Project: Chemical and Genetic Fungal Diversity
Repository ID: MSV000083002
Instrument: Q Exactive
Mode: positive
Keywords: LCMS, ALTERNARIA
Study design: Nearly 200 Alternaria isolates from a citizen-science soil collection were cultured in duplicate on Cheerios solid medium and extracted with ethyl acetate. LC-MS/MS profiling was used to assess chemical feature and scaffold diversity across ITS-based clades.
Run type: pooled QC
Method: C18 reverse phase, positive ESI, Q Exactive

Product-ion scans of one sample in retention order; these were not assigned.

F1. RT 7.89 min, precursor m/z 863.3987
364.0717: 22
378.0506: 69
392.0660: 39
412.1569: 30
424.1289: 66
434.1132: 100
438.1442: 47
448.1284: 51
451.1163: 65
465.1321: 49
483.2076: 34
595.2467: 66
609.2617: 40
648.2851: 43
662.3005: 29
666.2961: 83
667.2983: 21
680.3109: 54

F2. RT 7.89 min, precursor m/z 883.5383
400.2064: 11
402.2221: 6
418.2175: 12
419.1757: 5
454.2545: 18
472.2640: 79
473.2677: 13
526.3110: 7
579.3009: 22
593.3195: 8
649.3413: 5
651.3585: 5
739.4256: 19
740.4272: 7
811.4833: 47
812.4888: 19
865.5372: 6
883.5408: 100

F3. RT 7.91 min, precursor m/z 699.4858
100.1121: 36
200.1646: 18
210.1489: 100
211.1523: 7
228.1595: 46
229.1629: 3
328.2117: 9
455.3117: 3
555.3633: 3
682.4626: 8

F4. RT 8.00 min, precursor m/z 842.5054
184.0734: 21
287.0299: 79
296.0657: 20
339.2892: 26
382.1307: 17
410.1262: 22
412.1426: 28
413.1502: 51
414.1579: 31
415.1651: 86
416.1725: 18
428.1379: 24
448.2021: 18
456.1934: 26
486.2152: 65
504.2256: 32
527.2421: 26
842.5103: 100

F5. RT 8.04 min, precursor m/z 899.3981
398.1414: 29
412.1581: 56
438.1436: 20
440.1891: 15
465.1319: 84
470.1990: 29
484.2148: 31
485.2210: 17
488.2083: 20
502.2243: 20
609.2613: 100
610.2646: 23
637.2935: 29
680.3109: 90
681.3134: 23
827.4286: 28
828.4326: 20
899.4037: 59

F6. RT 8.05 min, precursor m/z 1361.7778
210.1488: 6
364.0713: 7
412.1567: 25
421.1418: 8
438.1440: 14
440.1886: 8
442.2037: 7
448.1279: 6
465.1315: 58
466.1343: 6
483.2063: 7
485.2227: 6
609.2607: 88
610.2639: 15
637.2924: 27
662.3001: 6
680.3099: 100
681.3128: 18

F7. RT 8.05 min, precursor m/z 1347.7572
210.1488: 7
350.0557: 4
398.1410: 7
407.1261: 7
412.1568: 16
424.1286: 14
428.1884: 5
434.1122: 6
440.1887: 5
451.1158: 53
452.1185: 5
595.2459: 86
596.2492: 15
623.2765: 25
624.2797: 5
648.2844: 6
666.2952: 100
667.2982: 19

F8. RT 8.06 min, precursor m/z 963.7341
100.1121: 34
200.1647: 20
210.1490: 100
211.1525: 7
228.1596: 45
229.1629: 3
328.2118: 14
455.3120: 4
555.3639: 8
682.4626: 15
683.4661: 4

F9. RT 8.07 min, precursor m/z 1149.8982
102.0914: 6
311.2943: 22
328.3210: 6
368.3520: 44
369.3551: 4
468.4408: 100
469.4440: 13

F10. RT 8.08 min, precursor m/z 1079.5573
184.0735: 8
210.1489: 7
364.0721: 8
412.1570: 30
421.1423: 8
438.1443: 17
440.1891: 10
442.2041: 8
448.1287: 7
465.1318: 67
466.1355: 10
483.2067: 8
609.2614: 91
610.2642: 20
637.2933: 27
662.3010: 10
680.3106: 100
681.3138: 25

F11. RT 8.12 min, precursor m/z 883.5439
71.0839: 5
99.0784: 8
400.2062: 9
402.2214: 5
418.2168: 10
454.2535: 17
472.2640: 66
473.2678: 12
474.2599: 9
526.3118: 6
579.3011: 19
593.3182: 7
651.3589: 5
739.4254: 17
740.4282: 6
811.4832: 45
812.4879: 17
883.5486: 100

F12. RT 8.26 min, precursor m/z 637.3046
57.0702: 25
83.0492: 13
147.1169: 19
175.1483: 4
239.0469: 10
306.2789: 5
337.0237: 56
338.0269: 3
393.0864: 31
413.0546: 3
440.1880: 6
465.1318: 20
469.1174: 15
525.1804: 48
526.1837: 7
581.2427: 100
582.2460: 17
637.3010: 57

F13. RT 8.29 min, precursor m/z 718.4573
100.1121: 2
210.1491: 2
224.1645: 1
232.1309: 4
246.1465: 3
250.1418: 2
306.2791: 2
307.2826: 2
308.2945: 3
350.1937: 8
364.2094: 16
365.2121: 2
382.2193: 1
491.3109: 1
577.5174: 1
591.3618: 7
592.3647: 1
718.4603: 100

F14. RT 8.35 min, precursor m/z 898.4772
398.1414: 55
412.1583: 77
440.1891: 22
465.1318: 85
470.1987: 59
484.2144: 57
487.2013: 28
488.2088: 38
501.2193: 23
502.2252: 37
511.2255: 21
609.2614: 100
637.2935: 28
680.3107: 93
683.2982: 26
827.4282: 65
855.4597: 24
898.4801: 84

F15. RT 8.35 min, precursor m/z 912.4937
410.1411: 25
412.1570: 89
413.1609: 13
430.1676: 31
440.1879: 16
465.1325: 14
483.2074: 17
484.2144: 100
485.2199: 19
501.2176: 46
502.2247: 67
525.2413: 20
697.3130: 17
769.3863: 16
841.4434: 59
842.4466: 21
869.4747: 21
912.4940: 68

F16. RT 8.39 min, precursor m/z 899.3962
398.1419: 12
412.1572: 43
421.1422: 11
438.1441: 19
440.1894: 13
442.2044: 10
465.1319: 80
466.1347: 11
470.1993: 13
484.2144: 14
485.2214: 10
609.2614: 100
610.2644: 22
637.2932: 28
680.3107: 90
681.3135: 23
827.4293: 11
899.4041: 14

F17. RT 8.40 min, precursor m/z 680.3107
270.0423: 10
288.0530: 10
336.0768: 11
364.0717: 18
412.1570: 41
421.1413: 16
438.1446: 32
440.1892: 15
442.2044: 12
447.1195: 16
448.1280: 14
465.1319: 100
466.1348: 11
483.2064: 13
609.2613: 100
610.2644: 21
637.2930: 30
680.3105: 48

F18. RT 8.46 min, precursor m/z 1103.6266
364.0713: 9
412.1567: 30
421.1416: 9
438.1440: 17
440.1888: 10
442.2034: 8
447.1179: 6
448.1276: 6
465.1315: 72
466.1343: 8
483.2061: 8
485.2229: 6
609.2608: 100
610.2640: 17
637.2924: 30
662.3002: 6
680.3100: 99
681.3130: 19

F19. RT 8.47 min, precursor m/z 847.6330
81.0699: 9
86.0964: 5
187.1482: 4
220.1696: 40
221.1729: 3
314.2116: 4
406.3103: 20
407.3137: 4
424.3208: 100
425.3242: 18

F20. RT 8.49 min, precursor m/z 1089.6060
350.0558: 6
398.1411: 7
407.1261: 9
412.1567: 21
424.1288: 17
428.1881: 6
434.1121: 6
440.1883: 8
449.1341: 6
451.1159: 68
452.1186: 7
595.2462: 97
596.2493: 17
623.2768: 28
624.2800: 6
648.2845: 7
666.2955: 100
667.2983: 20

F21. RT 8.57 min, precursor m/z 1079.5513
184.0734: 18
364.0708: 8
412.1569: 28
421.1414: 8
438.1444: 17
440.1887: 9
448.1275: 7
465.1317: 66
466.1354: 9
483.2069: 9
609.2612: 92
610.2646: 16
637.2934: 29
662.3008: 9
680.3107: 100
681.3143: 25
708.3062: 7
882.4508: 8

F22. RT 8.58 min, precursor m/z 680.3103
288.0529: 9
336.0765: 9
364.0716: 14
412.1569: 37
421.1423: 14
438.1447: 24
440.1891: 12
442.2040: 11
447.1194: 13
448.1274: 10
465.1317: 94
466.1344: 12
483.2068: 10
485.2235: 9
609.2613: 100
610.2640: 20
637.2928: 31
680.3107: 46

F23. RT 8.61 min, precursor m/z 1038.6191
364.0714: 8
412.1568: 28
421.1419: 9
438.1443: 17
440.1893: 9
442.2037: 8
447.1184: 6
448.1280: 6
465.1317: 71
466.1345: 8
483.2065: 7
485.2231: 6
609.2612: 98
610.2643: 18
637.2927: 29
638.2958: 6
680.3105: 100
681.3134: 21

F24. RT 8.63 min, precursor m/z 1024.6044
350.0558: 6
398.1412: 7
407.1264: 8
412.1568: 20
424.1288: 17
428.1879: 6
434.1125: 6
440.1895: 6
449.1346: 6
451.1160: 63
452.1189: 6
595.2463: 93
596.2496: 16
623.2768: 28
624.2800: 5
648.2849: 7
666.2957: 100
667.2985: 17

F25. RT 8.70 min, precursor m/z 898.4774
199.1330: 39
398.1414: 84
412.1584: 74
416.1524: 31
470.1993: 86
484.2148: 78
487.2022: 41
488.2094: 55
501.2189: 37
502.2249: 52
511.2261: 30
525.2410: 32
683.2969: 34
755.3701: 26
827.4286: 96
828.4319: 30
855.4597: 34
898.4796: 100

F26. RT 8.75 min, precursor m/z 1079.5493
184.0735: 15
364.0717: 8
412.1567: 30
421.1419: 10
438.1438: 19
440.1886: 10
442.2040: 8
448.1284: 8
465.1319: 72
466.1355: 10
483.2072: 10
609.2613: 96
610.2647: 20
637.2932: 26
662.3000: 9
680.3107: 100
681.3140: 24
882.4474: 7

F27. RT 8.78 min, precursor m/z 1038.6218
184.0735: 32
364.0717: 8
412.1569: 24
421.1421: 7
438.1443: 15
440.1888: 8
442.2034: 7
448.1287: 5
465.1319: 68
466.1344: 7
483.2067: 6
485.2224: 6
609.2612: 96
610.2642: 16
637.2930: 27
662.3016: 7
680.3107: 100
681.3138: 20

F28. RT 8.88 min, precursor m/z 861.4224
184.0735: 13
311.0444: 10
336.0762: 22
364.0715: 26
392.0663: 30
392.1396: 13
420.0966: 12
438.1446: 100
439.1478: 14
448.1288: 68
449.1334: 12
465.1317: 42
476.1603: 18
499.2016: 26
607.2463: 40
608.2501: 12
621.2610: 10
664.3162: 21

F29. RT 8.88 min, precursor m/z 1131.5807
410.1412: 12
412.1570: 59
430.1674: 20
465.1319: 22
484.2142: 65
485.2213: 12
501.2176: 22
502.2249: 43
525.2413: 28
609.2607: 14
697.3130: 19
769.3854: 21
841.4427: 49
842.4467: 14
869.4741: 16
912.4935: 100
913.4962: 31
1131.5803: 93

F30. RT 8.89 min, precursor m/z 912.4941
410.1411: 24
412.1569: 95
413.1609: 15
430.1673: 34
440.1892: 15
465.1319: 15
483.2070: 15
484.2143: 100
485.2193: 19
501.2174: 46
502.2246: 72
525.2412: 22
697.3135: 16
769.3856: 16
841.4432: 53
842.4457: 19
869.4753: 21
912.4935: 68

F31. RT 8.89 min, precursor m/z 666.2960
147.1168: 7
256.0268: 8
350.0561: 11
398.1410: 10
407.1261: 14
412.1570: 32
424.1288: 25
428.1881: 9
433.1040: 17
434.1122: 10
440.1891: 10
451.1162: 100
452.1186: 13
483.2066: 8
595.2464: 97
596.2495: 22
623.2772: 31
666.2959: 44

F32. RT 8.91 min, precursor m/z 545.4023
177.0884: 100
178.0924: 3
207.0990: 56
253.1409: 13
283.1514: 18
329.1931: 9
437.3233: 6

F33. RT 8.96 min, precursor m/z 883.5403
400.2058: 12
402.2220: 7
418.2167: 13
419.1753: 6
433.1915: 5
454.2533: 21
472.2637: 84
473.2676: 14
526.3124: 8
579.3007: 24
593.3171: 9
649.3418: 5
651.3583: 6
739.4254: 20
740.4284: 7
811.4828: 50
812.4880: 19
883.5411: 100

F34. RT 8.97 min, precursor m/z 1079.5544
184.0735: 16
364.0715: 9
412.1568: 34
421.1422: 11
438.1442: 18
440.1891: 10
442.2039: 9
448.1282: 8
465.1318: 77
466.1355: 10
483.2064: 10
609.2612: 97
610.2643: 17
637.2936: 29
662.3007: 9
680.3105: 100
681.3140: 22
882.4511: 8

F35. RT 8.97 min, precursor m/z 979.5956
184.0734: 2
203.0527: 1
259.0789: 1
306.2790: 3
347.0948: 2
365.1050: 4
421.1316: 2
537.3034: 32
538.3069: 5
699.3546: 41
700.3578: 8
817.5422: 5
818.5469: 1
979.5949: 100

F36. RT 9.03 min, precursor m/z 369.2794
69.0700: 27
81.0699: 26
93.0700: 27
95.0856: 61
107.0856: 40
109.1012: 56
119.0856: 36
121.1013: 31
133.1013: 29
145.1013: 36
147.1169: 34
159.1169: 28
161.1325: 26
173.1326: 45
187.1482: 31
269.2265: 25
270.2339: 34
369.2753: 100

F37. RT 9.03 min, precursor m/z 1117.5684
398.1412: 13
412.1571: 55
430.1682: 16
451.1156: 13
465.1317: 19
470.1991: 14
484.2144: 57
501.2180: 19
502.2248: 37
525.2413: 25
697.3145: 14
827.4271: 19
841.4432: 32
898.4780: 34
912.4937: 68
913.4965: 23
920.4582: 14
1117.5635: 100

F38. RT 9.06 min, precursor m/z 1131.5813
412.1569: 64
430.1676: 19
440.1887: 13
465.1316: 25
484.2141: 68
485.2192: 13
501.2177: 23
502.2248: 46
525.2412: 32
609.2618: 16
697.3138: 20
769.3858: 21
841.4428: 50
842.4471: 14
869.4749: 16
912.4938: 100
913.4965: 33
1131.5808: 91

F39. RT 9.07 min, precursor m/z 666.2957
147.1169: 8
256.0268: 8
322.0605: 9
350.0556: 11
398.1410: 10
407.1263: 15
412.1569: 29
424.1287: 24
428.1882: 8
433.1040: 15
434.1122: 11
440.1883: 9
451.1161: 98
452.1190: 12
595.2462: 100
596.2494: 21
623.2768: 29
666.2957: 45

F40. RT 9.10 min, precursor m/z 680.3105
270.0423: 10
288.0528: 10
336.0764: 9
364.0716: 14
412.1567: 38
421.1419: 14
438.1443: 23
440.1889: 12
442.2042: 11
447.1196: 17
448.1278: 10
465.1317: 100
466.1346: 13
483.2062: 10
609.2612: 98
610.2645: 20
637.2924: 30
680.3105: 46

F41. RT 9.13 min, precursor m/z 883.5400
400.2061: 14
402.2218: 6
418.2166: 14
433.1920: 5
454.2538: 21
472.2639: 87
473.2678: 13
522.2306: 5
526.3109: 7
579.3010: 24
593.3171: 9
649.3438: 6
651.3588: 6
739.4255: 21
740.4290: 7
811.4833: 50
812.4881: 18
883.5411: 100

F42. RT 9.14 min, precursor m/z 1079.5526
184.0735: 11
364.0717: 9
412.1573: 35
421.1420: 10
438.1443: 21
440.1891: 11
442.2039: 9
448.1282: 9
465.1320: 83
466.1350: 12
483.2069: 11
484.2142: 9
609.2615: 100
610.2646: 20
637.2935: 29
662.3012: 10
680.3107: 98
681.3142: 23

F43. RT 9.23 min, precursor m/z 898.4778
398.1414: 69
412.1584: 66
416.1528: 29
430.1711: 22
470.1991: 74
484.2148: 75
487.2022: 40
488.2090: 50
501.2181: 34
502.2253: 43
511.2255: 34
525.2416: 35
683.2980: 31
755.3700: 25
827.4286: 96
828.4318: 28
855.4590: 33
898.4764: 100

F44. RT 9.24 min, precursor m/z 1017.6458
364.0717: 8
412.1567: 27
421.1421: 9
438.1441: 16
440.1885: 9
442.2038: 8
447.1188: 6
448.1281: 6
465.1317: 72
466.1344: 8
483.2064: 6
485.2228: 6
609.2611: 100
610.2642: 19
637.2927: 27
662.3008: 6
680.3104: 94
681.3135: 21

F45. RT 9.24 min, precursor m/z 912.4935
410.1408: 25
412.1570: 91
413.1609: 14
430.1677: 35
440.1891: 15
465.1318: 14
483.2071: 16
484.2144: 100
485.2196: 21
501.2174: 48
502.2246: 71
525.2413: 26
697.3132: 20
769.3854: 17
841.4429: 59
842.4463: 19
869.4747: 21
912.4935: 66

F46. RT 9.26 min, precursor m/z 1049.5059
175.1482: 9
201.1640: 8
309.2789: 100
310.2824: 16
351.0633: 6
395.0520: 8
432.0976: 25
439.0796: 6
443.0899: 7
454.1656: 5
476.1239: 43
477.1280: 6
487.1155: 7
606.2383: 8
609.2623: 7
650.2645: 18
651.2709: 17
680.3104: 7

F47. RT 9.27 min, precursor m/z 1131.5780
410.1404: 13
412.1570: 63
430.1674: 20
440.1884: 13
465.1317: 25
484.2143: 64
501.2179: 22
502.2249: 41
525.2415: 28
609.2610: 14
697.3126: 18
769.3862: 20
841.4432: 47
842.4476: 12
869.4756: 16
912.4938: 100
913.4965: 29
1131.5806: 86

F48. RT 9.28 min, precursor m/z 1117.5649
410.1402: 12
412.1569: 53
430.1688: 16
451.1156: 13
465.1319: 17
484.2146: 58
501.2176: 18
502.2251: 40
525.2413: 27
595.2437: 13
697.3132: 13
769.3862: 15
827.4293: 17
841.4434: 33
898.4781: 31
912.4938: 67
913.4969: 23
1117.5627: 100

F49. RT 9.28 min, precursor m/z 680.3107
270.0427: 9
336.0768: 10
364.0715: 14
412.1570: 39
421.1420: 15
438.1446: 25
440.1891: 13
442.2042: 11
447.1202: 16
448.1279: 11
465.1320: 94
466.1350: 13
483.2061: 11
485.2230: 10
609.2614: 100
610.2645: 23
637.2931: 32
680.3109: 50

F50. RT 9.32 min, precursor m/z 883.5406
400.2061: 11
402.2222: 7
418.2166: 14
419.1751: 6
454.2538: 20
472.2639: 84
473.2677: 13
526.3124: 7
579.3009: 24
580.3037: 5
593.3174: 8
649.3435: 6
739.4254: 21
740.4296: 7
811.4832: 51
812.4904: 18
865.5317: 6
883.5411: 100

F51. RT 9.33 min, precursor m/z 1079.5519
184.0734: 10
364.0719: 9
412.1572: 32
421.1417: 10
438.1440: 20
440.1888: 10
442.2046: 8
448.1284: 8
465.1319: 76
466.1360: 10
483.2066: 12
609.2613: 98
610.2647: 19
637.2935: 28
662.3013: 10
680.3107: 100
681.3138: 21
882.4471: 8

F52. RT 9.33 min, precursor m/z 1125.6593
85.0273: 2
91.0378: 2
97.0273: 2
347.0946: 6
365.1052: 2
465.1309: 1
509.1478: 6
521.3085: 7
522.3121: 1
525.1428: 1
527.1578: 2
567.1889: 6
609.2594: 1
683.3609: 2
801.5480: 3
845.4119: 33
846.4152: 8
1125.6547: 100

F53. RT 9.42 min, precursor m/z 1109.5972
412.1571: 56
430.1678: 25
438.1435: 21
440.1889: 18
465.1321: 77
483.2074: 31
484.2144: 31
501.2177: 54
502.2241: 20
525.2416: 13
609.2607: 100
610.2639: 20
637.2928: 31
680.3107: 93
681.3138: 23
841.4428: 19
894.4826: 40
912.4943: 46

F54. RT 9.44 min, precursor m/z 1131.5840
412.1570: 58
430.1673: 18
465.1320: 25
483.2068: 16
484.2144: 70
485.2206: 13
501.2177: 22
502.2249: 44
525.2415: 31
609.2603: 17
697.3130: 19
769.3859: 19
841.4430: 46
869.4757: 15
912.4938: 97
913.4968: 35
934.4764: 14
1131.5822: 100

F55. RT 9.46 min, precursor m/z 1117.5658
398.1418: 12
412.1577: 50
430.1679: 16
465.1319: 16
470.1997: 11
484.2146: 55
485.2205: 12
501.2181: 20
502.2254: 33
525.2416: 25
769.3867: 12
827.4304: 17
841.4435: 31
898.4787: 33
899.4804: 11
912.4943: 67
913.4964: 23
1117.5636: 100

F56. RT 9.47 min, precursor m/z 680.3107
270.0422: 10
288.0534: 9
336.0768: 9
364.0719: 14
412.1571: 38
421.1428: 14
438.1444: 23
440.1891: 12
442.2039: 10
447.1199: 16
448.1283: 10
465.1320: 93
466.1353: 12
483.2064: 11
609.2616: 100
610.2649: 22
637.2932: 32
680.3113: 49

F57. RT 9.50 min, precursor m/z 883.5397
398.1414: 8
400.2062: 11
402.2223: 6
412.1596: 7
418.2169: 14
454.2538: 22
470.1971: 7
472.2639: 85
473.2677: 15
526.3120: 6
579.3010: 26
593.3170: 9
739.4261: 21
740.4304: 7
811.4835: 51
812.4922: 19
813.3953: 8
883.5418: 100

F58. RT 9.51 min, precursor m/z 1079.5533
364.0715: 9
412.1570: 32
421.1423: 10
438.1443: 20
440.1896: 9
448.1286: 7
453.1864: 7
465.1320: 74
466.1353: 8
483.2066: 10
484.2144: 7
609.2615: 94
610.2646: 16
637.2936: 27
662.3007: 10
680.3108: 100
681.3143: 24
882.4495: 9

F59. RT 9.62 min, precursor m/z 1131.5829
412.1571: 61
430.1680: 20
465.1319: 24
483.2071: 12
484.2145: 69
485.2206: 13
501.2179: 23
502.2250: 47
525.2416: 34
609.2618: 17
697.3138: 20
769.3859: 22
841.4434: 51
842.4468: 15
869.4747: 18
912.4938: 100
913.4971: 29
1131.5818: 87

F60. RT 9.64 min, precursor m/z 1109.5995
412.1571: 52
430.1677: 24
438.1436: 20
440.1893: 16
465.1319: 75
483.2069: 26
484.2147: 30
501.2177: 62
502.2236: 19
609.2608: 100
610.2639: 16
637.2931: 28
662.3009: 14
680.3107: 100
681.3126: 16
841.4436: 21
894.4837: 50
912.4955: 50

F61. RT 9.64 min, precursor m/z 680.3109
270.0424: 9
288.0529: 9
336.0766: 10
364.0715: 14
412.1570: 37
421.1417: 14
438.1445: 23
440.1892: 12
442.2041: 10
447.1199: 17
448.1283: 10
465.1319: 100
466.1347: 12
483.2066: 11
609.2614: 100
610.2647: 20
637.2930: 29
680.3108: 49

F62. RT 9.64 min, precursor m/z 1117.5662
398.1414: 13
412.1574: 47
430.1684: 15
465.1321: 17
470.1994: 15
484.2146: 52
501.2181: 17
502.2251: 37
525.2413: 25
697.3143: 14
769.3847: 14
827.4281: 21
841.4434: 30
898.4783: 41
899.4795: 13
912.4937: 59
913.4973: 18
1117.5654: 100

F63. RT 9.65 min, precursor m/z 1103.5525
398.1415: 20
412.1585: 20
451.1160: 10
465.1313: 9
470.1988: 22
484.2156: 18
488.2093: 17
502.2249: 14
511.2258: 11
704.3045: 11
755.3704: 14
827.4286: 29
846.4152: 19
855.4579: 12
884.4434: 10
898.4783: 55
899.4808: 19
1103.5631: 100

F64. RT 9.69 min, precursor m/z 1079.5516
364.0719: 12
412.1569: 38
421.1423: 11
438.1438: 26
440.1893: 12
448.1292: 12
465.1319: 86
466.1359: 12
483.2062: 15
484.2145: 11
609.2615: 100
610.2641: 18
637.2938: 35
662.3010: 18
680.3107: 88
681.3148: 23
864.4381: 12
882.4493: 11

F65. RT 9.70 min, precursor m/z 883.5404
398.1425: 15
400.2056: 12
412.1594: 9
418.2169: 14
454.2534: 21
470.1976: 15
472.2640: 87
473.2672: 16
484.2150: 8
487.2006: 8
488.2091: 9
579.3007: 25
593.3168: 9
739.4255: 22
811.4838: 52
812.4930: 18
813.4017: 12
883.5419: 100

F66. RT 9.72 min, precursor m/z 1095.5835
198.1126: 44
412.1573: 79
430.1689: 28
451.1162: 81
465.1318: 76
483.2078: 35
484.2141: 41
501.2183: 66
595.2456: 100
596.2508: 26
609.2600: 68
623.2777: 30
666.2958: 89
680.3101: 64
880.4678: 40
894.4835: 34
898.4778: 39
912.4934: 33

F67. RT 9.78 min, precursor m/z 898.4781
398.1414: 96
412.1584: 86
416.1523: 39
430.1707: 32
470.1989: 85
484.2148: 87
487.2020: 51
488.2093: 71
501.2182: 50
502.2249: 61
511.2256: 27
525.2415: 28
683.2979: 27
755.3704: 32
827.4288: 99
828.4319: 34
855.4594: 36
898.4782: 100

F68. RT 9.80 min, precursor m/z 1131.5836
410.1414: 11
412.1571: 53
430.1675: 18
465.1319: 19
484.2146: 57
485.2204: 11
501.2181: 20
502.2251: 40
525.2416: 29
609.2616: 14
697.3138: 17
769.3862: 19
841.4435: 49
842.4470: 13
869.4752: 17
912.4942: 100
913.4966: 31
1131.5826: 86

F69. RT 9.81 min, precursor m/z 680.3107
270.0422: 10
288.0529: 10
336.0765: 11
364.0717: 15
412.1570: 42
421.1420: 16
438.1446: 24
440.1890: 11
442.2043: 10
447.1193: 15
448.1277: 9
465.1319: 100
466.1346: 14
483.2070: 11
609.2614: 95
610.2644: 20
637.2928: 29
680.3110: 43

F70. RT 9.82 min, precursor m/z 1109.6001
412.1571: 55
430.1675: 28
438.1436: 22
440.1895: 16
465.1319: 81
483.2066: 26
484.2145: 34
501.2177: 67
502.2234: 23
609.2604: 100
610.2641: 21
637.2925: 33
680.3105: 98
681.3135: 22
841.4426: 20
894.4829: 50
912.4940: 54
913.4973: 16

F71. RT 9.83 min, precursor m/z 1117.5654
398.1413: 18
412.1573: 46
430.1689: 14
465.1316: 14
470.1988: 17
484.2144: 51
488.2092: 14
501.2179: 19
502.2247: 37
525.2411: 25
755.3697: 14
827.4284: 27
841.4427: 27
898.4778: 53
899.4803: 14
912.4934: 57
913.4957: 17
1117.5659: 100

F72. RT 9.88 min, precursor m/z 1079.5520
364.0717: 9
412.1569: 39
421.1420: 9
438.1438: 19
440.1889: 12
448.1284: 10
453.1851: 8
465.1318: 83
466.1354: 9
483.2063: 11
484.2143: 8
609.2612: 100
610.2643: 18
637.2933: 30
662.3010: 10
680.3105: 92
681.3140: 24
882.4473: 9

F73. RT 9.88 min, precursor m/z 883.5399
398.1425: 12
400.2061: 10
412.1579: 14
413.1606: 10
418.2168: 11
454.2539: 20
470.1964: 11
472.2639: 83
473.2677: 12
484.2136: 11
485.2190: 9
579.3003: 24
709.3087: 11
739.4261: 22
811.4844: 53
812.4986: 17
813.4004: 9
883.5433: 100

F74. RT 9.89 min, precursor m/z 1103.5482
398.1417: 22
412.1576: 38
470.1990: 27
484.2149: 40
488.2095: 20
501.2191: 15
502.2251: 26
525.2414: 17
683.2958: 15
704.3038: 23
755.3727: 17
827.4291: 43
855.4593: 14
861.4063: 20
898.4780: 89
899.4809: 33
912.4935: 28
1103.5457: 100
